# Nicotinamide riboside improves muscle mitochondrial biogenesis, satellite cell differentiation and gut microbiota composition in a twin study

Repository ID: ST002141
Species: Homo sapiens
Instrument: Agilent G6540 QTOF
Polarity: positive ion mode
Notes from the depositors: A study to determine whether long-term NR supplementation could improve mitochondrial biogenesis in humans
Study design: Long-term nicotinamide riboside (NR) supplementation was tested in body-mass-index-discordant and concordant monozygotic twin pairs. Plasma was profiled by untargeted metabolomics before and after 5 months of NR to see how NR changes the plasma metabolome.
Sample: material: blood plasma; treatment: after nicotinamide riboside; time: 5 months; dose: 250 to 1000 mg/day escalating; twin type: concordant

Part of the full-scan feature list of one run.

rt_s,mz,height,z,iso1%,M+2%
452,145.076,5.1e2,-,-,-
452,242.221,4.0e2,-,-,-
453,357.009,8.8e2,-,-,-
453,380.336,8.6e2,-,-,-
453,229.200,4.6e2,-,-,-
453,355.010,1.3e3,-,-,-
453,168.122,7.3e2,-,-,-
453,199.127,5.2e2,-,-,-
453,325.199,4.1e2,-,-,-
454,469.393,5.2e2,-,-,-
454,162.125,4.0e2,-,-,-
455,213.194,4.5e2,-,-,-
455,377.325,4.0e2,-,-,-
455,658.508,5.3e2,-,-,-
456,223.989,1.1e3,-,-,-
456,226.160,7.0e2,-,-,-
456,112.007,6.6e2,-,-,-
456,251.185,4.0e2,-,-,-
456,239.016,1.3e3,-,-,-
456,350.015,1.1e3,-,-,-
456,285.970,5.0e2,-,-,-
456,111.011,4.2e2,-,-,-
456,644.490,3.9e2,-,-,-
456,571.458,3.7e2,-,-,-
457,137.071,4.6e2,-,-,-
458,322.289,5.8e2,-,-,-
458,197.990,5.0e2,-,-,-
458,527.434,4.8e2,-,-,-
458,307.006,3.7e2,-,-,-
458,540.447,6.4e2,-,-,-
458,229.199,5.0e2,-,-,-
458,114.092,4.1e2,-,-,-
460,483.412,4.7e2,-,-,-
460,336.323,7.3e2,-,-,-
460,243.288,6.1e2,-,-,-
460,114.054,5.2e2,-,-,-
460,114.064,4.5e2,-,-,-
461,371.000,1.6e3,-,-,-
461,439.384,6.3e2,-,-,-
461,208.133,6.0e2,-,-,-
461,372.996,5.5e2,-,-,-
461,719.006,4.2e2,-,-,-
461,152.117,6.9e2,-,-,-
461,156.077,4.7e2,-,-,-
462,428.337,6.7e2,-,-,-
462,226.180,5.3e2,-,-,-
463,483.409,6.4e2,-,-,-
463,166.122,4.6e2,-,-,-
463,340.351,3.9e2,-,-,-
464,527.438,6.0e2,-,-,-
464,384.404,5.8e2,-,-,-
464,325.201,4.6e2,-,-,-
464,272.232,4.1e2,-,-,-
464,123.085,7.5e2,-,-,-
464,184.985,4.3e2,-,-,-
464,347.015,4.1e2,-,-,-
464,391.342,3.9e2,-,-,-
465,193.142,7.5e2,-,-,-
465,244.263,4.0e2,-,-,-
465,425.364,3.9e2,-,-,-
465,312.363,3.7e2,-,-,-
466,145.076,6.5e2,-,-,-
466,556.442,6.5e2,-,-,-
466,358.092,4.7e2,-,-,-
466,538.536,4.1e2,-,-,-
466,182.985,9.5e2,-,-,-
466,195.185,4.6e2,-,-,-
467,364.341,6.5e2,-,-,-
467,600.467,4.7e2,-,-,-
467,409.367,3.7e2,-,-,-
467,384.348,9.5e2,-,-,-
467,172.956,5.7e2,-,-,-
468,199.132,8.9e2,-,-,-
468,167.013,7.0e2,-,-,-
468,142.950,5.1e2,-,-,-
468,289.291,4.4e2,-,-,-
468,322.285,4.1e2,-,-,-
469,284.295,9.0e2,-,-,-
469,584.471,5.7e2,-,-,-
470,437.345,6.5e2,-,-,-
470,377.325,5.1e2,-,-,-
470,266.223,4.6e2,-,-,-
470,157.170,4.2e2,-,-,-
471,394.166,1.1e3,-,-,-
471,225.131,7.2e2,-,-,-
471,156.077,5.6e2,-,-,-
472,347.015,4.9e2,-,-,-
472,340.353,3.9e2,-,-,-
472,378.327,3.8e2,-,-,-
472,244.191,9.1e2,-,-,-
473,398.371,4.0e2,-,-,-
474,125.986,9.6e2,-,-,-
474,142.097,5.9e2,-,-,-
474,243.027,5.2e2,-,-,-
474,111.055,5.2e2,-,-,-
474,112.039,4.8e2,-,-,-
474,139.049,4.2e2,-,-,-
474,124.039,4.0e2,-,-,-
475,227.175,9.1e2,-,-,-
475,157.169,5.9e2,-,-,-
476,395.356,6.7e2,-,-,-
476,229.198,6.2e2,-,-,-
476,393.290,6.1e2,-,-,-
476,308.293,5.6e2,-,-,-
477,142.939,1.6e3,-,-,-
477,382.881,1.2e3,-,-,-
477,675.674,1.0e3,1,65,-
477,387.838,7.5e2,-,-,-
477,235.092,7.0e2,-,-,-
477,486.859,6.5e2,-,-,-
477,527.433,6.0e2,-,-,-
477,371.864,5.6e2,-,-,-
477,59.060,5.5e2,-,-,-
477,240.905,5.4e2,-,-,-
477,475.835,5.0e2,-,-,-
477,336.325,5.0e2,-,-,-
477,538.540,4.4e2,-,-,-
477,263.012,4.2e2,-,-,-
477,242.223,3.7e2,-,-,-
477,366.909,1.1e3,-,-,-
477,350.932,9.5e2,-,-,-
477,308.913,9.5e2,-,-,-
477,237.232,7.1e2,-,-,-
477,428.339,6.1e2,-,-,-
477,450.889,5.4e2,-,-,-
477,316.321,5.4e2,-,-,-
477,491.814,5.3e2,-,-,-
477,502.828,5.0e2,-,-,-
477,322.287,4.9e2,-,-,-
477,365.865,4.8e2,-,-,-
477,614.487,4.0e2,-,-,-
477,355.886,3.7e2,-,-,-
478,262.888,6.8e2,-,-,-
478,313.871,6.4e2,-,-,-
478,208.133,6.2e2,-,-,-
478,565.566,5.1e2,-,-,-
478,279.159,5.0e2,-,-,-
478,276.196,8.8e2,-,-,-
478,225.131,5.7e2,-,-,-
478,340.349,4.8e2,-,-,-
478,166.122,4.5e2,-,-,-
478,276.964,4.3e2,-,-,-
479,168.122,5.8e2,-,-,-
479,311.313,4.4e2,-,-,-
480,165.111,5.3e2,-,-,-
480,147.077,4.9e2,-,-,-
480,234.948,7.2e2,-,-,-
481,540.442,4.5e2,-,-,-
481,214.253,4.1e2,-,-,-
482,364.340,6.4e2,-,-,-
482,229.196,5.5e2,-,-,-
482,90.935,4.1e2,-,-,-
482,151.035,5.1e2,-,-,-
483,145.985,5.8e2,-,-,-
483,322.283,3.9e2,-,-,-
483,156.076,3.7e2,-,-,-
483,615.488,3.7e2,-,-,-
483,222.113,1.3e3,-,-,-
483,439.382,6.1e2,-,-,-
483,172.957,4.3e2,-,-,-
483,358.367,3.7e2,-,-,-
485,266.223,4.6e2,-,-,-
485,139.051,4.3e2,-,-,-
485,675.677,3.9e2,-,-,-
485,185.164,3.9e2,-,-,-
485,336.323,6.5e2,-,-,-
485,141.958,5.4e2,-,-,-
486,218.977,8.2e2,-,-,-
486,226.180,5.6e2,-,-,-
487,382.376,7.3e2,-,-,-
488,282.905,1.3e3,-,-,-
488,64.016,1.2e3,-,-,-
488,271.916,5.6e2,-,-,-
489,448.835,2.0e3,-,-,-
489,385.901,1.2e3,-,-,-
489,386.863,1.1e3,-,-,-
489,344.875,9.9e2,-,-,-
489,359.902,9.9e2,-,-,-
489,474.834,8.0e2,-,-,-
489,516.820,6.2e2,-,-,-
489,364.957,4.4e2,-,-,-
489,454.851,3.7e2,-,-,-
490,212.142,7.2e2,-,-,-
490,239.148,4.5e2,-,-,-
490,552.792,4.4e2,-,-,-
490,391.859,4.2e2,-,-,-
490,259.938,3.9e2,-,-,-
491,427.890,6.4e2,-,-,-
491,152.117,5.5e2,-,-,-
491,377.326,5.3e2,-,-,-
491,422.836,5.2e2,-,-,-
491,188.919,4.4e2,-,-,-
491,279.159,4.0e2,-,-,-
491,391.919,3.9e2,-,-,-
492,288.290,1.6e3,-,-,-
492,307.911,9.1e2,-,-,-
492,168.016,6.0e2,-,-,-
492,308.295,5.5e2,-,-,-
492,384.400,3.7e2,-,-,-
492,419.316,3.7e2,-,-,-
